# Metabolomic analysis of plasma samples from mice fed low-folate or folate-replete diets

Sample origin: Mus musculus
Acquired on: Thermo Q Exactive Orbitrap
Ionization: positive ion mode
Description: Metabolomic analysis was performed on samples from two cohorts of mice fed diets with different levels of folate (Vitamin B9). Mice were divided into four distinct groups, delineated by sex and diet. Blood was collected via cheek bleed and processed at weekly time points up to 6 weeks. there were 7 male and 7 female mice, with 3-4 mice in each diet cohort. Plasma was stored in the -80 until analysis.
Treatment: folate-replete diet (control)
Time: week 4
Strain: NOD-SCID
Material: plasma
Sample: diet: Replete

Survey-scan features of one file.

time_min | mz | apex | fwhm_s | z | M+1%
2.40 | 621.314 | 2.8e5 | 22 | - | -
2.40 | 314.180 | 1.3e5 | 13 | - | -
2.40 | 92.602 | 9.9e4 | 46 | - | -
2.40 | 206.140 | 9.7e4 | 9 | - | -
2.42 | 240.084 | 5.4e5 | 26 | - | -
2.42 | 91.054 | 2.6e5 | 7 | - | -
2.42 | 271.238 | 2.3e5 | 19 | - | -
2.42 | 169.086 | 1.2e5 | 40 | - | -
2.42 | 185.092 | 1.1e5 | 8 | - | -
2.42 | 284.294 | 9.4e4 | 11 | - | -
2.44 | 174.113 | 5.5e5 | 31 | - | -
2.44 | 124.043 | 2.2e5 | 11 | - | -
2.44 | 212.012 | 1.7e5 | 26 | - | -
2.44 | 92.639 | 1.0e5 | 14 | - | -
2.44 | 732.608 | 9.4e4 | 30 | - | -
2.46 | 247.210 | 9.6e5 | 22 | - | -
2.46 | 212.176 | 1.7e5 | 33 | - | -
2.46 | 166.053 | 1.6e5 | 6 | - | -
2.46 | 146.118 | 1.4e5 | 28 | - | -
2.46 | 302.214 | 9.0e4 | 13 | - | -
2.48 | 212.084 | 4.0e5 | 44 | - | -
2.48 | 87.175 | 2.7e5 | 7 | - | -
2.48 | 836.543 | 1.9e5 | 44 | - | -
2.48 | 156.102 | 1.7e5 | 41 | - | -
2.48 | 87.287 | 1.3e5 | 16 | - | -
2.48 | 621.815 | 1.2e5 | 21 | - | -
2.48 | 87.623 | 8.3e4 | 22 | - | -
2.48 | 420.332 | 7.8e4 | 9 | - | -
2.50 | 169.097 | 7.2e5 | 12 | - | -
2.50 | 905.592 | 1.7e5 | 34 | - | -
2.50 | 198.053 | 1.5e5 | 6 | - | -
2.50 | 373.273 | 9.8e4 | 11 | - | -
2.52 | 222.053 | 1.9e5 | 8 | - | -
2.52 | 155.070 | 1.4e5 | 7 | - | -
2.52 | 353.207 | 1.2e5 | 21 | - | -
2.54 | 152.071 | 1.8e5 | 77 | - | -
2.54 | 304.300 | 1.5e5 | 40 | - | -
2.54 | 933.958 | 9.9e4 | 13 | - | -
2.54 | 249.185 | 9.5e4 | 16 | - | -
2.54 | 126.055 | 9.4e4 | 9 | - | -
2.54 | 251.047 | 8.6e4 | 12 | - | -
2.54 | 736.574 | 8.6e4 | 13 | - | -
2.56 | 84.508 | 3.6e5 | 12 | - | -
2.56 | 155.107 | 3.6e5 | 207 | - | -
2.56 | 87.175 | 2.3e5 | 12 | - | -
2.56 | 252.144 | 9.4e4 | 13 | - | -
2.56 | 204.092 | 8.1e4 | 11 | - | -
2.56 | 243.149 | 7.6e4 | 9 | - | -
2.58 | 139.095 | 1.3e5 | 7 | - | -
2.58 | 193.159 | 1.0e5 | 28 | - | -
2.60 | 212.081 | 1.5e5 | 31 | - | -
2.60 | 257.165 | 8.8e4 | 7 | - | -
2.60 | 208.191 | 8.7e4 | 14 | - | -
2.60 | 872.767 | 8.6e4 | 21 | - | -
2.62 | 85.076 | 8.2e5 | 6 | - | -
2.62 | 244.191 | 5.4e5 | 12 | - | -
2.62 | 98.071 | 3.8e5 | 6 | - | -
2.62 | 90.177 | 1.7e5 | 11 | - | -
2.62 | 219.195 | 1.3e5 | 92 | - | -
2.62 | 198.185 | 1.0e5 | 15 | - | -
2.62 | 97.076 | 9.5e4 | 27 | - | -
2.62 | 271.166 | 9.3e4 | 18 | - | -
2.62 | 227.128 | 9.2e4 | 13 | - | -
2.62 | 137.096 | 8.9e4 | 17 | - | -
2.62 | 154.044 | 8.2e4 | 11 | - | -
2.62 | 218.110 | 8.2e4 | 6 | - | -
2.62 | 772.616 | 7.7e4 | 8 | - | -
2.64 | 168.123 | 1.0e6 | 15 | - | -
2.64 | 126.074 | 2.2e5 | 35 | - | -
2.64 | 171.138 | 1.4e5 | 146 | - | -
2.64 | 116.016 | 1.4e5 | 15 | - | -
2.64 | 137.106 | 1.4e5 | 17 | - | -
2.64 | 183.102 | 1.3e5 | 45 | - | -
2.64 | 258.170 | 1.2e5 | 12 | - | -
2.64 | 175.090 | 9.9e4 | 11 | - | -
2.68 | 76.039 | 6.2e5 | 27 | - | -
2.68 | 251.037 | 3.7e5 | 11 | - | -
2.68 | 204.186 | 1.8e5 | 9 | - | -
2.68 | 92.045 | 1.4e5 | 6 | - | -
2.68 | 314.180 | 1.2e5 | 9 | - | -
2.68 | 841.067 | 9.0e4 | 13 | - | -
2.70 | 89.729 | 1.6e5 | 11 | - | -
2.70 | 836.744 | 1.3e5 | 20 | - | -
2.70 | 792.550 | 1.1e5 | 9 | - | -
2.70 | 183.113 | 1.1e5 | 32 | - | -
2.70 | 223.169 | 8.5e4 | 6 | - | -
2.72 | 207.124 | 3.6e5 | 201 | - | -
2.72 | 231.143 | 2.2e5 | 239 | - | -
2.72 | 85.065 | 1.5e5 | 12 | - | -
2.72 | 864.575 | 1.2e5 | 36 | - | -
2.72 | 366.210 | 1.0e5 | 31 | - | -
2.72 | 97.065 | 7.4e4 | 14 | - | -
2.74 | 132.102 | 5.8e5 | 15 | - | -
2.74 | 202.169 | 4.7e5 | 19 | - | -
2.74 | 151.087 | 8.1e4 | 33 | - | -
2.74 | 900.798 | 7.7e4 | 25 | - | -
2.75 | 91.054 | 4.1e5 | 26 | - | -
2.75 | 202.166 | 2.0e5 | 9 | - | -
2.75 | 88.039 | 1.5e5 | 39 | - | -
2.75 | 131.070 | 1.3e5 | 13 | - | -
2.75 | 92.732 | 1.2e5 | 32 | - | -
2.75 | 126.091 | 1.1e5 | 108 | - | -
2.75 | 166.123 | 9.8e4 | 19 | - | -
2.75 | 730.537 | 8.2e4 | 13 | - | -
2.75 | 167.101 | 7.5e4 | 9 | - | -
2.77 | 195.084 | 5.2e5 | 30 | - | -
2.77 | 127.039 | 4.1e5 | 11 | - | -
2.77 | 168.138 | 2.8e5 | 198 | - | -
2.77 | 202.106 | 2.7e5 | 11 | - | -
2.77 | 158.060 | 1.7e5 | 25 | - | -
2.77 | 176.071 | 1.7e5 | 31 | - | -
2.77 | 206.139 | 1.4e5 | 19 | - | -
2.77 | 99.055 | 1.1e5 | 102 | - | -
2.77 | 226.107 | 1.1e5 | 100 | - | -
2.77 | 199.108 | 9.3e4 | 17 | - | -
2.77 | 204.092 | 7.9e4 | 13 | - | -
2.79 | 400.244 | 4.0e5 | 191 | 1 | 24
2.79 | 86.096 | 1.3e5 | 33 | - | -
2.79 | 190.098 | 8.7e4 | 13 | - | -
2.79 | 186.149 | 7.9e4 | 11 | - | -
2.81 | 203.178 | 3.0e5 | 8 | - | -
2.81 | 246.187 | 1.9e5 | 17 | - | -
2.81 | 159.048 | 1.3e5 | 23 | - | -
2.81 | 91.970 | 1.2e5 | 27 | - | -
2.83 | 245.095 | 4.9e5 | 24 | 1 | 19
2.83 | 85.065 | 2.8e5 | 18 | - | -
2.83 | 136.100 | 2.6e5 | 18 | - | -
2.83 | 258.170 | 1.4e5 | 21 | - | -
2.83 | 300.180 | 9.2e4 | 15 | - | -
2.83 | 253.191 | 8.5e4 | 14 | - | -
2.83 | 304.211 | 8.2e4 | 18 | - | -
2.85 | 226.068 | 8.1e5 | 21 | - | -
2.85 | 102.091 | 6.4e5 | 19 | - | -
2.85 | 116.071 | 5.2e5 | 36 | - | -
2.85 | 181.097 | 3.4e5 | 24 | - | -
2.85 | 167.082 | 2.2e5 | 24 | - | -
2.85 | 212.128 | 1.6e5 | 26 | - | -
2.85 | 87.063 | 1.5e5 | 32 | - | -
2.85 | 137.096 | 9.2e4 | 10 | - | -
2.87 | 85.076 | 5.4e5 | 11 | - | -
2.87 | 203.178 | 3.0e5 | 10 | - | -
2.87 | 186.076 | 2.7e5 | 31 | - | -
2.87 | 103.087 | 1.8e5 | 12 | - | -
2.87 | 139.087 | 1.6e5 | 20 | - | -
2.87 | 127.087 | 1.5e5 | 20 | - | -
2.87 | 89.729 | 1.3e5 | 29 | - | -
2.87 | 353.207 | 1.3e5 | 23 | - | -
2.87 | 184.097 | 1.1e5 | 13 | - | -
2.87 | 137.082 | 9.7e4 | 11 | - | -
2.87 | 252.144 | 9.7e4 | 14 | - | -
2.87 | 192.888 | 7.2e4 | 7 | - | -
2.89 | 202.258 | 3.2e5 | 19 | - | -
2.89 | 83.049 | 1.3e5 | 23 | - | -
2.89 | 202.148 | 1.1e5 | 10 | - | -
2.89 | 898.783 | 1.1e5 | 40 | - | -
2.89 | 144.102 | 1.1e5 | 46 | - | -
2.89 | 714.617 | 8.9e4 | 5 | - | -
2.91 | 240.142 | 1.6e5 | 117 | - | -
2.91 | 271.166 | 1.2e5 | 17 | - | -
2.91 | 173.117 | 1.1e5 | 36 | - | -
2.91 | 211.108 | 9.8e4 | 20 | - | -
2.91 | 225.069 | 8.4e4 | 11 | - | -
2.91 | 114.055 | 7.7e4 | 6 | - | -
2.93 | 217.107 | 7.8e5 | 40 | 1 | 12
2.93 | 204.187 | 4.6e5 | 5 | - | -
2.93 | 206.175 | 3.3e5 | 17 | - | -
2.93 | 173.081 | 3.2e5 | 27 | - | -
2.93 | 84.508 | 2.5e5 | 11 | - | -
2.93 | 208.155 | 2.3e5 | 21 | - | -
2.93 | 304.165 | 2.1e5 | 25 | - | -
2.93 | 101.071 | 1.3e5 | 29 | - | -
2.93 | 634.339 | 8.6e4 | 11 | - | -
2.95 | 160.097 | 2.3e5 | 39 | - | -
2.95 | 123.117 | 1.5e5 | 25 | - | -
2.95 | 198.112 | 1.3e5 | 60 | - | -
2.95 | 155.070 | 1.3e5 | 35 | - | -
2.95 | 136.087 | 9.0e4 | 26 | - | -
2.95 | 174.058 | 9.0e4 | 12 | - | -
2.95 | 92.082 | 8.3e4 | 32 | - | -
2.97 | 235.119 | 5.6e5 | 17 | - | -
2.97 | 402.212 | 4.3e5 | 14 | 1 | 21
2.97 | 621.814 | 1.7e5 | 18 | - | -
2.97 | 155.082 | 1.4e5 | 20 | - | -
2.97 | 140.071 | 1.1e5 | 23 | - | -
2.97 | 391.960 | 1.0e5 | 113 | - | -
2.97 | 170.081 | 1.0e5 | 15 | - | -
2.97 | 73.076 | 9.6e4 | 12 | - | -
2.97 | 394.189 | 9.5e4 | 8 | - | -
2.97 | 244.227 | 9.4e4 | 23 | - | -
2.97 | 265.118 | 9.0e4 | 19 | - | -
2.97 | 158.118 | 8.4e4 | 13 | - | -
2.97 | 178.107 | 8.1e4 | 13 | - | -
2.97 | 79.021 | 7.9e4 | 5 | - | -
2.99 | 251.102 | 5.7e5 | 24 | 1 | 17
2.99 | 257.149 | 3.4e5 | 189 | - | -
2.99 | 645.842 | 2.4e5 | 98 | - | -
2.99 | 92.046 | 2.0e5 | 122 | - | -
2.99 | 842.401 | 1.9e5 | 42 | - | -
2.99 | 225.110 | 1.8e5 | 20 | - | -
2.99 | 212.178 | 1.8e5 | 30 | - | -
2.99 | 146.060 | 1.4e5 | 36 | - | -
2.99 | 131.069 | 1.3e5 | 37 | - | -
2.99 | 149.096 | 1.1e5 | 26 | - | -
2.99 | 84.620 | 1.0e5 | 29 | - | -
2.99 | 141.091 | 1.0e5 | 48 | - | -
2.99 | 284.295 | 9.6e4 | 36 | - | -
2.99 | 257.165 | 9.0e4 | 18 | - | -
2.99 | 785.647 | 8.8e4 | 20 | - | -
3.01 | 127.050 | 6.2e5 | 14 | - | -
3.01 | 157.170 | 3.5e5 | 42 | - | -
3.01 | 621.063 | 3.2e5 | 10 | - | -
3.01 | 843.069 | 1.9e5 | 11 | - | -
3.01 | 840.399 | 1.3e5 | 38 | 3 | 171
3.01 | 181.061 | 1.3e5 | 19 | - | -
3.01 | 912.479 | 1.3e5 | 20 | - | -
3.01 | 208.191 | 8.6e4 | 20 | - | -
3.03 | 124.052 | 3.6e5 | 8 | - | -
3.03 | 167.107 | 2.4e5 | 32 | - | -
3.03 | 91.971 | 2.2e5 | 112 | - | -
3.03 | 80.049 | 1.7e5 | 11 | - | -
3.03 | 264.123 | 1.6e5 | 24 | - | -
3.03 | 92.639 | 1.1e5 | 10 | - | -
3.03 | 92.083 | 1.1e5 | 18 | - | -
3.03 | 90.177 | 9.6e4 | 13 | - | -
3.03 | 787.663 | 9.5e4 | 21 | - | -
3.05 | 105.033 | 7.5e5 | 18 | 1 | 13
3.05 | 123.058 | 7.5e5 | 8 | - | -
3.05 | 144.066 | 5.9e5 | 23 | - | -
3.05 | 118.065 | 5.9e5 | 20 | - | -
3.05 | 177.066 | 5.5e5 | 11 | - | -
3.05 | 123.060 | 2.9e5 | 6 | - | -
3.05 | 123.019 | 1.8e5 | 10 | - | -
3.05 | 216.123 | 1.6e5 | 50 | - | -
3.05 | 212.081 | 1.5e5 | 13 | - | -
3.05 | 804.403 | 1.1e5 | 13 | - | -
3.05 | 210.899 | 1.0e5 | 23 | - | -
3.05 | 758.638 | 9.6e4 | 6 | - | -
3.05 | 137.096 | 9.4e4 | 7 | - | -
3.05 | 146.063 | 8.9e4 | 11 | - | -
3.05 | 277.118 | 8.5e4 | 11 | - | -
3.05 | 455.178 | 8.2e4 | 19 | - | -
3.05 | 140.143 | 7.8e4 | 7 | - | -
3.07 | 192.069 | 4.1e5 | 21 | - | -
3.07 | 175.048 | 1.9e5 | 10 | - | -
3.07 | 200.083 | 1.5e5 | 14 | - | -
3.07 | 314.180 | 1.1e5 | 15 | - | -
3.07 | 157.097 | 1.1e5 | 55 | - | -
3.07 | 185.117 | 8.4e4 | 32 | - | -
3.07 | 143.126 | 7.2e4 | 18 | - | -
3.09 | 95.060 | 9.5e5 | 93 | - | -
3.09 | 250.051 | 6.0e5 | 78 | - | -
3.09 | 445.164 | 1.1e5 | 84 | - | -
3.09 | 165.102 | 8.6e4 | 7 | - | -
3.11 | 86.060 | 6.0e5 | 17 | - | -
3.11 | 150.058 | 5.3e5 | 14 | - | -
3.11 | 203.110 | 1.7e5 | 16 | - | -
3.11 | 229.119 | 1.3e5 | 42 | - | -
3.11 | 277.199 | 1.2e5 | 132 | - | -
3.11 | 933.959 | 1.2e5 | 39 | - | -
3.11 | 193.159 | 9.8e4 | 127 | - | -
3.11 | 175.148 | 8.3e4 | 8 | - | -
3.11 | 166.123 | 8.0e4 | 10 | - | -
3.13 | 280.154 | 8.9e5 | 24 | 1 | 17
3.13 | 201.102 | 5.5e5 | 19 | - | -
3.13 | 107.070 | 9.2e4 | 12 | - | -
3.13 | 267.134 | 7.8e4 | 13 | - | -
3.13 | 176.118 | 7.7e4 | 16 | - | -
3.15 | 229.097 | 3.3e5 | 17 | - | -
3.15 | 842.735 | 2.7e5 | 20 | - | -
3.15 | 836.745 | 1.3e5 | 13 | - | -
3.15 | 122.060 | 1.2e5 | 17 | - | -
3.15 | 120.081 | 1.0e5 | 11 | - | -
3.15 | 232.118 | 8.5e4 | 20 | - | -
3.17 | 85.076 | 8.4e5 | 10 | - | -
3.17 | 159.092 | 3.3e5 | 18 | - | -
3.17 | 239.175 | 3.2e5 | 21 | - | -
3.17 | 140.034 | 2.4e5 | 11 | - | -
3.17 | 646.344 | 1.9e5 | 95 | - | -
3.17 | 179.103 | 1.8e5 | 13 | - | -
3.17 | 220.108 | 1.3e5 | 17 | - | -
3.17 | 215.035 | 1.2e5 | 10 | - | -
3.17 | 135.055 | 1.0e5 | 16 | - | -
3.17 | 97.076 | 9.8e4 | 35 | - | -
3.19 | 142.123 | 6.4e5 | 29 | - | -
3.19 | 188.071 | 5.1e5 | 17 | - | -
3.19 | 192.087 | 4.3e5 | 14 | - | -
3.19 | 205.097 | 2.4e5 | 19 | - | -
3.19 | 269.090 | 1.6e5 | 17 | - | -
3.19 | 126.055 | 1.3e5 | 14 | - | -
3.19 | 174.055 | 1.2e5 | 14 | - | -
3.19 | 326.844 | 1.1e5 | 13 | - | -
3.19 | 206.140 | 9.6e4 | 26 | - | -
3.19 | 137.071 | 8.8e4 | 32 | - | -
3.19 | 249.185 | 8.6e4 | 24 | - | -
3.19 | 167.101 | 8.5e4 | 19 | - | -
3.19 | 366.210 | 8.3e4 | 10 | - | -
3.21 | 104.071 | 5.9e5 | 128 | - | -
3.21 | 247.173 | 5.5e5 | 21 | - | -
3.21 | 188.128 | 4.5e5 | 29 | - | -
3.21 | 210.110 | 1.4e5 | 25 | - | -
3.21 | 775.391 | 9.4e4 | 12 | - | -
3.21 | 199.108 | 8.9e4 | 33 | - | -
3.21 | 899.787 | 7.9e4 | 26 | - | -
3.23 | 202.050 | 3.4e5 | 12 | - | -
3.23 | 233.113 | 2.1e5 | 60 | - | -
3.23 | 242.223 | 1.6e5 | 47 | - | -
3.23 | 904.466 | 1.4e5 | 62 | - | -
3.23 | 933.458 | 1.4e5 | 54 | - | -
3.23 | 272.185 | 1.4e5 | 37 | - | -
3.23 | 157.052 | 1.4e5 | 12 | - | -
3.23 | 153.055 | 1.2e5 | 21 | - | -
3.23 | 634.339 | 1.1e5 | 26 | - | -
3.23 | 261.121 | 1.0e5 | 94 | - | -
3.23 | 195.123 | 8.5e4 | 35 | - | -
3.25 | 270.315 | 9.2e5 | 62 | 1 | 24
3.25 | 154.086 | 7.7e5 | 13 | 1 | 9
3.25 | 84.508 | 1.9e5 | 14 | - | -
3.25 | 135.081 | 1.3e5 | 29 | - | -
3.25 | 152.107 | 1.2e5 | 30 | - | -
3.25 | 203.058 | 1.1e5 | 16 | - | -
3.25 | 184.170 | 1.1e5 | 36 | - | -
3.25 | 441.224 | 1.1e5 | 25 | - | -
3.25 | 212.897 | 9.9e4 | 51 | - | -
3.25 | 336.180 | 7.5e4 | 11 | - | -
3.27 | 124.112 | 4.0e5 | 26 | - | -
3.27 | 324.845 | 2.5e5 | 17 | - | -
3.27 | 153.091 | 2.3e5 | 29 | - | -
3.27 | 322.847 | 1.9e5 | 13 | - | -
3.27 | 90.066 | 1.6e5 | 7 | - | -
3.27 | 841.066 | 1.5e5 | 10 | - | -
3.27 | 244.154 | 1.5e5 | 31 | - | -
3.27 | 236.916 | 1.1e5 | 26 | - | -
3.27 | 229.199 | 9.3e4 | 95 | - | -
3.27 | 194.886 | 9.0e4 | 25 | - | -
3.27 | 90.177 | 8.2e4 | 7 | - | -
3.29 | 212.013 | 1.8e5 | 58 | - | -
3.29 | 223.118 | 1.7e5 | 27 | - | -
3.29 | 190.086 | 9.5e4 | 14 | - | -
3.29 | 181.134 | 7.8e4 | 26 | - | -
3.31 | 228.232 | 2.2e5 | 32 | - | -
3.31 | 405.199 | 1.6e5 | 100 | - | -
3.31 | 212.081 | 1.5e5 | 60 | - | -
3.31 | 171.102 | 9.0e4 | 8 | - | -
3.33 | 287.160 | 7.8e4 | 11 | - | -
3.35 | 84.508 | 1.8e5 | 8 | - | -
3.35 | 192.888 | 1.1e5 | 38 | - | -
3.37 | 250.988 | 1.2e5 | 131 | - | -
3.37 | 256.263 | 9.8e4 | 49 | - | -
3.37 | 89.729 | 9.3e4 | 26 | - | -
3.37 | 905.469 | 8.2e4 | 24 | - | -
3.37 | 212.112 | 7.3e4 | 87 | - | -
3.39 | 128.071 | 8.7e5 | 34 | - | -
3.39 | 453.239 | 2.3e5 | 67 | - | -
3.39 | 253.128 | 2.0e5 | 33 | - | -
3.39 | 188.092 | 1.5e5 | 30 | - | -
3.39 | 190.098 | 1.4e5 | 106 | - | -
3.39 | 190.071 | 1.3e5 | 23 | - | -
3.39 | 90.177 | 7.5e4 | 17 | - | -
3.39 | 136.076 | 7.3e4 | 16 | - | -
3.41 | 85.076 | 9.1e5 | 7 | - | -
3.41 | 98.071 | 4.0e5 | 7 | - | -
3.41 | 140.082 | 2.9e5 | 20 | - | -
3.41 | 149.071 | 1.5e5 | 17 | - | -
3.41 | 87.063 | 1.1e5 | 32 | - | -
3.41 | 125.082 | 1.0e5 | 39 | - | -
3.41 | 136.087 | 9.4e4 | 11 | - | -
3.41 | 120.081 | 8.6e4 | 23 | - | -
3.41 | 733.555 | 8.5e4 | 45 | - | -
3.41 | 219.174 | 7.7e4 | 22 | - | -
3.41 | 84.056 | 7.4e4 | 7 | - | -
3.43 | 263.139 | 2.0e5 | 44 | - | -
3.43 | 279.134 | 1.8e5 | 26 | - | -
3.43 | 371.315 | 1.0e5 | 26 | - | -
3.43 | 208.191 | 9.3e4 | 26 | - | -
3.43 | 248.029 | 8.6e4 | 10 | - | -
3.45 | 167.082 | 3.6e5 | 20 | - | -
3.45 | 401.247 | 1.0e5 | 114 | - | -
3.47 | 452.737 | 4.3e5 | 70 | - | -
3.47 | 84.508 | 1.6e5 | 14 | - | -
3.47 | 204.066 | 1.5e5 | 13 | - | -
3.47 | 137.096 | 8.0e4 | 17 | - | -
3.47 | 646.846 | 7.5e4 | 8 | - | -
3.49 | 160.133 | 4.4e5 | 22 | - | -
3.49 | 156.063 | 2.3e5 | 11 | - | -
3.49 | 114.128 | 2.1e5 | 22 | - | -
3.49 | 434.038 | 8.2e4 | 8 | - | -
3.49 | 838.626 | 7.9e4 | 50 | - | -
3.51 | 185.092 | 9.4e5 | 18 | 1 | 11
3.51 | 127.039 | 3.4e5 | 14 | - | -
3.51 | 195.076 | 2.9e5 | 16 | - | -
3.53 | 434.334 | 1.2e5 | 97 | - | -
3.53 | 285.084 | 7.4e4 | 17 | - | -
3.55 | 233.092 | 6.6e5 | 19 | 1 | 14
3.55 | 211.144 | 2.7e5 | 23 | - | -
3.55 | 242.284 | 2.2e5 | 43 | - | -
3.55 | 232.165 | 9.5e4 | 14 | - | -
3.55 | 209.129 | 9.4e4 | 46 | - | -
3.57 | 286.103 | 8.1e5 | 17 | 1 | 12
3.57 | 319.165 | 2.3e5 | 25 | - | -
3.57 | 166.123 | 8.6e4 | 57 | - | -
